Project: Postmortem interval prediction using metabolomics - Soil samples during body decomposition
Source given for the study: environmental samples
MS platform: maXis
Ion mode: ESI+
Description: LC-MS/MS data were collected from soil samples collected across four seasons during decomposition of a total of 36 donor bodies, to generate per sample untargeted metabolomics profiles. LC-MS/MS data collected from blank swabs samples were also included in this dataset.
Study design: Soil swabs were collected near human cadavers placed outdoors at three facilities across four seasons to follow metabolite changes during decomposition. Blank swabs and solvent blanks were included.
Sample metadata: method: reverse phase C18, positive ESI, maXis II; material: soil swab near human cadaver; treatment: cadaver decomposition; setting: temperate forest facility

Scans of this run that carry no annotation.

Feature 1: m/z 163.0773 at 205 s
# m/z | Intensity (%)
83.080 | 16
105.033 | 32
106.041 | 15
141.932 | 3
163.074 | 100

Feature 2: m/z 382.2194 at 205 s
# m/z | Intensity (%)
127.074 | 6
131.056 | 6
149.098 | 8
162.101 | 4
170.165 | 3
171.098 | 4
183.107 | 6
184.077 | 4
187.138 | 10
188.112 | 4
191.050 | 4
193.064 | 5
193.160 | 5
203.071 | 7
212.089 | 3
215.019 | 3
221.136 | 5
239.161 | 5
246.203 | 4
247.089 | 4
255.120 | 6
265.139 | 5
278.132 | 4
284.986 | 5
285.066 | 5
304.161 | 4
309.180 | 4
320.889 | 4
345.175 | 5
349.209 | 3
354.133 | 4
367.239 | 6
380.100 | 10
380.143 | 4
380.223 | 5
382.216 | 100

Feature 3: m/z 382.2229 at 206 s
# m/z | Intensity (%)
97.068 | 12
116.987 | 11
133.089 | 17
137.096 | 12
155.092 | 11
167.063 | 13
181.054 | 11
187.129 | 13
240.133 | 17
255.172 | 11
261.117 | 11
265.157 | 18
267.069 | 10
267.107 | 19
267.143 | 11
267.206 | 11
271.163 | 14
277.150 | 11
286.077 | 13
303.128 | 14
308.174 | 12
313.169 | 12
314.210 | 10
317.153 | 10
331.101 | 11
338.087 | 12
345.252 | 15
347.186 | 11
353.193 | 13
363.173 | 12
363.265 | 11
365.059 | 15
365.197 | 11
365.301 | 16
380.191 | 16
382.222 | 100

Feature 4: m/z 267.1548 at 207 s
# m/z | Intensity (%)
95.054 | 13
99.030 | 16
153.083 | 14
157.067 | 14
166.060 | 9
167.086 | 7
167.115 | 8
169.085 | 16
178.100 | 12
207.090 | 9
209.124 | 15
210.078 | 11
213.078 | 13
221.080 | 10
231.105 | 8
233.104 | 12
233.238 | 8
236.087 | 9
243.087 | 8
249.108 | 9
250.158 | 14
251.123 | 9
267.156 | 100

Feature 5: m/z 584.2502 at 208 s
# m/z | Intensity (%)
107.050 | 29
124.026 | 10
163.079 | 10
184.063 | 28
213.103 | 9
225.063 | 12
230.079 | 10
241.140 | 9
250.073 | 10
267.150 | 18
268.088 | 100
268.155 | 9
269.057 | 10
282.141 | 12
286.019 | 10
287.089 | 13
301.082 | 12
313.202 | 10
323.135 | 13
337.103 | 18
337.135 | 15
365.124 | 11
375.216 | 12
377.183 | 11
383.171 | 10
393.235 | 11
413.211 | 11
437.196 | 10
437.240 | 17
547.346 | 10
549.232 | 11
565.214 | 12
566.201 | 10
581.274 | 16
581.323 | 15
584.247 | 33

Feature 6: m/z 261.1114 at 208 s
# m/z | Intensity (%)
83.086 | 3
95.088 | 9
98.099 | 9
106.036 | 8
121.069 | 10
143.088 | 11
146.074 | 10
155.108 | 12
162.989 | 12
163.100 | 4
189.104 | 5
215.027 | 7
224.139 | 10
227.128 | 8
235.131 | 5
238.984 | 9
239.967 | 8
244.208 | 5
245.050 | 8
245.150 | 10
248.107 | 8
259.189 | 7
261.114 | 100

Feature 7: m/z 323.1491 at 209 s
# m/z | Intensity (%)
101.055 | 11
109.101 | 12
111.046 | 9
158.063 | 11
167.058 | 9
183.128 | 7
192.010 | 6
195.100 | 10
203.075 | 6
217.115 | 9
221.148 | 8
228.954 | 8
241.038 | 6
246.067 | 8
247.035 | 8
247.067 | 6
251.071 | 6
257.083 | 8
261.175 | 9
263.077 | 8
263.152 | 6
265.145 | 8
266.256 | 8
277.063 | 10
289.131 | 10
298.018 | 8
299.071 | 16
307.116 | 7
307.227 | 8
317.054 | 7
317.099 | 7
321.054 | 9
321.097 | 6
321.162 | 24
321.244 | 12
323.151 | 100

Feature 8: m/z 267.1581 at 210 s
# m/z | Intensity (%)
95.073 | 36
117.019 | 17
117.071 | 60
127.082 | 35
133.076 | 11
141.095 | 40
165.128 | 36
169.006 | 30
170.028 | 28
193.131 | 19
195.075 | 39
206.117 | 36
223.057 | 46
231.129 | 73
233.161 | 21
243.080 | 28
243.113 | 55
247.084 | 13
247.215 | 38
248.154 | 33
249.123 | 44
249.152 | 100
250.117 | 30
250.181 | 38
252.129 | 34
258.110 | 39
265.106 | 7
265.139 | 33
265.236 | 37

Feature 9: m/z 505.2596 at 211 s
# m/z | Intensity (%)
99.050 | 4
106.091 | 3
133.041 | 4
176.960 | 4
180.084 | 3
181.048 | 3
205.992 | 3
207.067 | 3
233.075 | 6
249.145 | 3
264.129 | 3
265.018 | 3
267.161 | 3
273.083 | 3
277.044 | 3
277.127 | 3
277.983 | 3
293.171 | 3
295.150 | 3
299.088 | 3
305.127 | 3
313.031 | 2
332.905 | 2
334.209 | 3
337.104 | 3
351.052 | 2
397.139 | 2
432.266 | 3
433.164 | 4
446.199 | 3
477.199 | 3
487.171 | 3
487.214 | 3
488.211 | 3
503.295 | 5
505.260 | 100

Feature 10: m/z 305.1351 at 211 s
# m/z | Intensity (%)
93.033 | 51
101.050 | 68
124.082 | 84
127.005 | 74
127.075 | 93
137.096 | 71
141.093 | 50
156.992 | 66
167.066 | 100
169.088 | 65
171.107 | 76
174.988 | 53
175.021 | 76
182.123 | 59
194.156 | 62
215.056 | 97
215.949 | 62
222.056 | 68
250.180 | 43
251.210 | 88
269.180 | 90
277.087 | 41
283.201 | 68
285.289 | 29
286.200 | 66
287.171 | 63
288.209 | 37
289.142 | 53
291.168 | 32
303.080 | 35
303.120 | 69
303.149 | 66
303.204 | 60

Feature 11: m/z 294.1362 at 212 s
# m/z | Intensity (%)
125.915 | 43
133.101 | 42
153.092 | 65
165.128 | 34
167.147 | 42
173.100 | 37
175.151 | 30
178.091 | 25
179.007 | 53
179.127 | 43
179.147 | 36
197.138 | 34
203.049 | 45
205.126 | 25
209.101 | 55
211.097 | 82
213.107 | 43
215.011 | 51
216.970 | 48
231.176 | 33
235.128 | 37
248.160 | 46
249.069 | 30
258.186 | 46
259.194 | 38
260.176 | 57
261.044 | 39
265.112 | 61
272.152 | 35
275.144 | 63
275.179 | 48
277.141 | 100
277.179 | 44
279.195 | 65
285.065 | 50
291.814 | 35

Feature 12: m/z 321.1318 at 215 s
# m/z | Intensity (%)
123.042 | 5
132.108 | 5
145.092 | 7
151.041 | 13
153.079 | 6
160.988 | 7
163.063 | 6
171.090 | 7
179.042 | 6
180.063 | 4
180.150 | 4
183.130 | 4
187.003 | 5
193.083 | 4
207.119 | 5
213.088 | 5
217.095 | 6
222.054 | 5
232.062 | 6
236.127 | 6
240.050 | 7
241.091 | 9
245.138 | 6
273.103 | 4
276.999 | 6
281.125 | 5
287.171 | 4
294.098 | 7
296.112 | 4
301.132 | 5
303.131 | 9
319.083 | 4
319.145 | 15
319.235 | 7
319.302 | 4
321.131 | 100

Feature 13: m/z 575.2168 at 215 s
# m/z | Intensity (%)
144.140 | 4
163.079 | 4
166.020 | 5
185.097 | 4
201.169 | 4
215.130 | 5
217.049 | 4
225.116 | 4
227.056 | 4
233.078 | 21
243.095 | 5
249.126 | 4
261.115 | 10
262.093 | 4
283.152 | 5
296.916 | 5
311.205 | 3
331.194 | 5
337.109 | 49
338.105 | 3
339.091 | 5
347.083 | 4
349.143 | 3
351.205 | 5
358.082 | 4
365.016 | 5
365.134 | 100
365.210 | 4
366.143 | 20
366.197 | 4
367.106 | 5
367.149 | 5
367.205 | 5
374.136 | 6
411.197 | 4
555.144 | 4

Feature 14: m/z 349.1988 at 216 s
# m/z | Intensity (%)
93.072 | 5
97.106 | 7
98.984 | 6
107.089 | 4
156.101 | 5
159.111 | 7
161.088 | 5
172.958 | 5
200.065 | 4
205.086 | 4
207.098 | 7
207.135 | 5
211.138 | 9
211.948 | 6
226.945 | 5
234.067 | 6
275.163 | 5
279.011 | 6
287.041 | 4
289.123 | 3
294.192 | 4
294.212 | 4
299.102 | 3
313.153 | 4
313.182 | 4
316.706 | 7
329.179 | 4
330.171 | 6
333.211 | 8
333.303 | 5
334.144 | 3
346.830 | 4
347.142 | 5
347.181 | 15
347.246 | 5
349.195 | 100

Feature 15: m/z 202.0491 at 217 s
# m/z | Intensity (%)
134.922 | 3
180.954 | 12
183.095 | 16
202.048 | 100

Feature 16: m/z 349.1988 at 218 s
# m/z | Intensity (%)
89.062 | 38
141.110 | 27
151.083 | 30
171.081 | 45
189.166 | 51
195.105 | 21
199.162 | 38
206.084 | 25
220.110 | 39
233.074 | 36
233.155 | 36
235.095 | 34
265.079 | 27
265.105 | 30
267.158 | 67
275.078 | 32
279.074 | 28
279.161 | 40
287.039 | 23
291.168 | 36
292.131 | 25
295.220 | 39
307.138 | 29
307.167 | 30
311.210 | 32
312.227 | 26
313.174 | 24
314.184 | 15
326.119 | 32
329.092 | 30
329.894 | 15
330.218 | 25
333.195 | 30
342.116 | 15
347.159 | 100
347.248 | 23

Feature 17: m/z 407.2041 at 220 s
# m/z | Intensity (%)
99.041 | 10
125.090 | 6
137.063 | 5
149.063 | 5
161.047 | 6
193.072 | 7
199.123 | 6
209.107 | 5
214.185 | 5
215.128 | 9
233.087 | 8
235.124 | 6
241.066 | 5
243.099 | 5
250.091 | 6
251.079 | 5
251.126 | 51
252.107 | 7
252.140 | 5
253.141 | 5
265.170 | 6
289.181 | 6
303.112 | 7
327.048 | 8
353.232 | 5
364.228 | 7
383.124 | 7
387.075 | 6
387.161 | 6
388.232 | 5
390.195 | 5
391.182 | 5
392.146 | 5
405.195 | 10
405.229 | 8
407.203 | 100

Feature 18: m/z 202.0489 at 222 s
# m/z | Intensity (%)
86.027 | 72
123.070 | 48
151.143 | 75
179.003 | 100
186.043 | 54

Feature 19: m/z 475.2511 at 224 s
# m/z | Intensity (%)
133.087 | 3
157.104 | 3
160.099 | 4
164.108 | 5
177.068 | 2
177.114 | 6
188.067 | 3
213.121 | 3
217.103 | 3
233.092 | 5
235.124 | 4
245.124 | 3
245.147 | 4
247.091 | 4
249.078 | 3
255.121 | 3
261.095 | 4
265.149 | 3
268.101 | 3
285.107 | 4
295.116 | 3
305.144 | 3
313.099 | 3
324.151 | 3
335.124 | 3
406.985 | 4
407.055 | 3
408.200 | 3
415.277 | 3
436.179 | 3
441.167 | 3
441.226 | 5
472.204 | 3
473.213 | 4
473.243 | 3
475.254 | 100

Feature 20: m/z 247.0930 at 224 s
# m/z | Intensity (%)
124.087 | 21
176.790 | 8
193.079 | 20
207.094 | 17
242.118 | 14
247.095 | 100

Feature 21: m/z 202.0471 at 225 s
# m/z | Intensity (%)
91.052 | 100
107.078 | 42
119.020 | 60
155.008 | 49
156.027 | 64
162.965 | 52
197.004 | 61

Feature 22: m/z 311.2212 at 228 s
# m/z | Intensity (%)
93.048 | 18
95.089 | 14
99.048 | 12
107.077 | 12
109.102 | 17
111.044 | 12
111.084 | 12
119.086 | 21
123.082 | 16
127.074 | 15
137.081 | 11
155.102 | 52
163.112 | 12
169.128 | 18
175.112 | 12
175.148 | 17
177.132 | 13
189.108 | 11
189.133 | 16
189.158 | 12
193.114 | 12
193.162 | 19
194.141 | 15
209.089 | 12
211.169 | 100
212.176 | 40
216.063 | 13
249.233 | 12
275.198 | 43
290.003 | 17
293.176 | 33
293.215 | 62
294.212 | 15
295.201 | 29
309.149 | 17
309.209 | 34

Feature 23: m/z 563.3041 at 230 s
# m/z | Intensity (%)
133.087 | 1
149.057 | 1
193.120 | 1
201.120 | 1
227.092 | 1
233.076 | 1
251.115 | 1
279.095 | 1
291.100 | 1
292.122 | 1
309.186 | 1
337.046 | 1
337.110 | 1
338.111 | 1
350.214 | 1
351.094 | 1
351.146 | 2
351.221 | 1
361.157 | 1
363.091 | 1
363.184 | 1
364.178 | 1
365.075 | 1
365.137 | 10
365.195 | 1
366.133 | 1
367.145 | 1
367.193 | 1
375.194 | 1
375.222 | 1
517.286 | 1
560.380 | 1
561.206 | 1
561.283 | 2
561.329 | 1
563.303 | 100

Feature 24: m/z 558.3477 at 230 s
# m/z | Intensity (%)
107.081 | 10
133.071 | 12
133.095 | 13
156.045 | 11
167.067 | 15
185.082 | 16
197.116 | 14
203.060 | 9
209.086 | 11
210.155 | 9
211.141 | 12
213.135 | 9
215.126 | 100
235.162 | 9
249.126 | 13
259.162 | 17
260.154 | 13
277.145 | 9
279.185 | 12
303.183 | 12
328.055 | 10
329.156 | 9
331.200 | 9
337.104 | 17
345.126 | 11
347.173 | 15
355.161 | 9
357.021 | 9
391.236 | 20
455.250 | 11
523.296 | 10
524.328 | 14
541.031 | 11
541.314 | 47
542.338 | 12
558.344 | 45

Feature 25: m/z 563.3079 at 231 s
# m/z | Intensity (%)
105.075 | 14
130.086 | 8
157.102 | 10
197.098 | 9
203.069 | 8
217.147 | 7
229.072 | 8
242.089 | 7
249.080 | 8
265.145 | 8
273.183 | 10
274.967 | 9
295.102 | 8
303.186 | 9
306.158 | 10
321.142 | 8
333.141 | 8
337.039 | 9
337.104 | 59
338.113 | 13
351.131 | 15
351.213 | 8
352.156 | 16
365.136 | 35
365.195 | 9
381.192 | 9
388.086 | 8
437.235 | 8
449.097 | 14
485.213 | 8
485.249 | 8
521.798 | 8
523.242 | 13
561.227 | 10
561.289 | 20
563.305 | 100

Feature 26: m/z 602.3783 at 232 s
# m/z | Intensity (%)
89.059 | 8
97.096 | 6
103.019 | 5
111.084 | 5
127.043 | 5
136.082 | 7
163.055 | 10
177.097 | 9
177.112 | 11
187.117 | 6
215.126 | 100
216.135 | 7
220.133 | 6
235.107 | 7
239.030 | 6
241.148 | 7
247.108 | 6
259.147 | 17
261.101 | 8
272.213 | 6
276.225 | 6
303.185 | 7
337.091 | 8
338.098 | 6
347.208 | 9
365.112 | 8
365.142 | 19
407.063 | 6
435.134 | 6
567.304 | 9
567.335 | 15
568.338 | 7
585.342 | 22
586.264 | 7
586.356 | 13
602.375 | 86

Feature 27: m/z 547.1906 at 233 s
# m/z | Intensity (%)
233.081 | 16
234.071 | 4
337.036 | 6
337.106 | 100
338.106 | 19
339.109 | 3
545.291 | 4

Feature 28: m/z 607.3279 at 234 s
# m/z | Intensity (%)
95.041 | 6
121.094 | 5
129.073 | 5
131.092 | 5
139.040 | 5
185.107 | 6
191.093 | 6
217.118 | 6
228.092 | 5
251.166 | 6
282.137 | 8
291.138 | 6
291.164 | 7
293.162 | 5
305.167 | 6
328.974 | 5
335.172 | 9
337.100 | 20
339.140 | 5
351.192 | 5
353.206 | 5
365.138 | 12
366.143 | 12
375.161 | 6
391.244 | 5
399.076 | 5
408.172 | 6
419.229 | 6
431.215 | 5
528.311 | 7
549.313 | 6
566.378 | 6
587.355 | 6
605.291 | 8
605.348 | 5
607.326 | 100

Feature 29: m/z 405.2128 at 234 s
# m/z | Intensity (%)
97.091 | 10
107.090 | 9
161.127 | 9
163.044 | 20
164.047 | 14
165.095 | 11
171.104 | 15
176.076 | 10
185.137 | 10
189.111 | 13
193.126 | 11
199.098 | 19
213.113 | 25
215.025 | 11
217.111 | 14
217.141 | 15
227.128 | 100
228.130 | 12
243.121 | 14
245.103 | 11
245.134 | 22
249.112 | 10
261.136 | 11
267.164 | 9
269.117 | 14
269.136 | 15
302.135 | 10
329.155 | 11
339.185 | 10
385.229 | 48
386.227 | 13
387.197 | 52
388.197 | 25
403.110 | 16
403.197 | 24
403.259 | 10

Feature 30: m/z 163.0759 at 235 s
# m/z | Intensity (%)
105.032 | 46
163.074 | 100

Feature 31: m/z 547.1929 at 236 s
# m/z | Intensity (%)
99.049 | 5
115.079 | 3
165.055 | 3
184.107 | 3
217.092 | 4
225.127 | 3
227.056 | 4
233.076 | 20
239.119 | 3
261.112 | 13
275.154 | 4
280.167 | 3
307.151 | 7
309.143 | 3
311.188 | 3
311.257 | 4
319.165 | 3
335.155 | 8
336.197 | 3
337.001 | 6
337.046 | 10
337.106 | 100
338.029 | 3
338.116 | 17
339.103 | 4
420.164 | 4
450.171 | 4
461.244 | 4
491.205 | 5
529.178 | 3
545.243 | 5
545.321 | 12

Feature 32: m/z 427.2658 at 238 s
# m/z | Intensity (%)
125.088 | 3
149.060 | 3
149.089 | 3
157.103 | 4
158.979 | 3
163.126 | 3
165.053 | 3
169.085 | 3
217.106 | 3
222.014 | 4
223.097 | 3
225.099 | 3
231.152 | 3
233.077 | 4
235.092 | 3
238.090 | 3
244.124 | 3
251.189 | 3
253.186 | 3
256.162 | 4
262.039 | 5
267.191 | 4
279.091 | 4
283.155 | 4
347.150 | 3
368.139 | 3
376.040 | 3
391.274 | 3
399.054 | 3
408.115 | 3
409.248 | 3
410.247 | 4
411.186 | 3
425.187 | 7
425.255 | 7
427.267 | 100

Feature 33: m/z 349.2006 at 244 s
# m/z | Intensity (%)
87.044 | 7
93.075 | 19
109.099 | 7
163.054 | 9
163.078 | 5
163.112 | 7
167.112 | 8
175.101 | 8
195.084 | 7
199.124 | 6
207.142 | 9
231.059 | 9
235.081 | 5
245.077 | 6
249.178 | 6
253.020 | 6
257.167 | 7
258.194 | 5
263.127 | 7
279.067 | 7
281.132 | 8
287.190 | 5
292.154 | 7
293.057 | 8
297.182 | 5
304.917 | 7
311.195 | 4
313.185 | 8
315.141 | 7
321.155 | 5
329.262 | 4
333.189 | 14
333.248 | 7
347.154 | 8
347.182 | 26
349.200 | 100

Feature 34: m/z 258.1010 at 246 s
# m/z | Intensity (%)
99.043 | 13
105.033 | 29
106.041 | 12
116.050 | 15
117.094 | 29
127.115 | 13
160.993 | 64
163.071 | 86
164.052 | 18
164.077 | 56
168.052 | 15
173.051 | 14
178.995 | 25
181.080 | 14
182.992 | 13
191.059 | 45
193.134 | 18
196.975 | 22
197.012 | 100
201.063 | 13
207.065 | 16
214.959 | 20
214.978 | 19
215.022 | 91
221.153 | 12
223.170 | 11
239.083 | 12
239.122 | 21
240.079 | 27
240.139 | 54
241.136 | 18
241.153 | 12
243.049 | 12
249.054 | 14
253.042 | 14
256.267 | 12

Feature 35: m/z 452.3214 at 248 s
# m/z | Intensity (%)
89.062 | 3
95.046 | 4
101.063 | 3
149.058 | 5
155.076 | 3
158.010 | 4
161.099 | 3
170.079 | 3
170.154 | 100
171.128 | 3
171.154 | 7
176.127 | 4
209.138 | 3
213.158 | 5
244.075 | 3
251.127 | 4
280.171 | 3
291.168 | 3
309.169 | 5
326.208 | 5
327.222 | 3
333.225 | 4
387.197 | 3
392.183 | 3
415.261 | 4
417.295 | 4
433.228 | 5
434.250 | 3
450.246 | 9
452.324 | 51

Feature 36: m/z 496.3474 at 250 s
# m/z | Intensity (%)
89.061 | 4
170.154 | 100
171.160 | 12
259.054 | 5
259.097 | 46
261.112 | 90
262.115 | 4
494.281 | 3
496.347 | 54

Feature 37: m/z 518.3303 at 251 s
# m/z | Intensity (%)
95.070 | 10
131.107 | 10
169.111 | 9
189.102 | 7
202.027 | 10
202.134 | 8
206.056 | 7
207.102 | 7
227.118 | 9
236.122 | 8
245.145 | 8
248.079 | 13
259.094 | 9
261.109 | 52
263.122 | 11
265.161 | 9
268.159 | 12
275.092 | 11
276.098 | 9
279.160 | 9
282.150 | 10
293.162 | 9
303.155 | 8
331.044 | 15
341.148 | 8
347.174 | 8
405.196 | 9
417.182 | 9
439.028 | 13
473.231 | 7
497.136 | 8
498.224 | 10
498.316 | 11
515.300 | 9
516.168 | 10
518.326 | 100

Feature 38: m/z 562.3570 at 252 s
# m/z | Intensity (%)
123.047 | 2
149.062 | 3
161.081 | 2
163.067 | 2
164.089 | 2
169.082 | 3
186.089 | 3
189.011 | 3
217.102 | 4
234.061 | 2
235.085 | 3
237.081 | 2
240.216 | 2
245.150 | 3
251.129 | 4
253.106 | 2
261.124 | 2
275.093 | 2
290.157 | 2
311.220 | 2
312.175 | 2
319.124 | 2
321.217 | 2
323.080 | 2
337.024 | 2
337.106 | 6
347.087 | 3
349.169 | 4
371.084 | 3
371.276 | 2
410.268 | 2
419.192 | 2
485.251 | 3
542.399 | 2
547.305 | 2
562.354 | 100

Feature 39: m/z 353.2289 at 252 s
# m/z | Intensity (%)
86.105 | 6
97.068 | 4
101.056 | 7
125.054 | 4
125.098 | 5
163.079 | 6
175.106 | 4
178.129 | 6
191.111 | 9
195.083 | 4
209.112 | 7
210.044 | 8
221.116 | 4
227.130 | 4
231.131 | 3
235.129 | 8
239.119 | 8
248.131 | 5
251.121 | 7
252.139 | 4
277.187 | 10
287.213 | 6
291.185 | 4
295.131 | 6
303.091 | 4
317.195 | 7
319.070 | 3
329.125 | 5
333.177 | 5
335.161 | 5
335.223 | 9
337.169 | 4
351.193 | 24
351.211 | 24
351.254 | 4
353.230 | 100

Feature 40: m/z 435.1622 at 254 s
# m/z | Intensity (%)
107.082 | 1
118.086 | 1
122.081 | 1
135.045 | 1
149.062 | 1
166.090 | 1
189.082 | 1
191.087 | 1
196.980 | 1
201.122 | 1
209.072 | 1
227.113 | 1
233.084 | 1
234.096 | 1
235.131 | 1
261.116 | 1
279.127 | 1
282.984 | 1
291.193 | 1
292.105 | 1
293.141 | 1
295.152 | 1
303.149 | 1
317.094 | 1
317.146 | 1
356.176 | 1
377.055 | 1
377.138 | 2
377.166 | 1
401.243 | 1
417.219 | 1
433.132 | 1
433.208 | 3
433.221 | 4
433.261 | 3
435.163 | 100
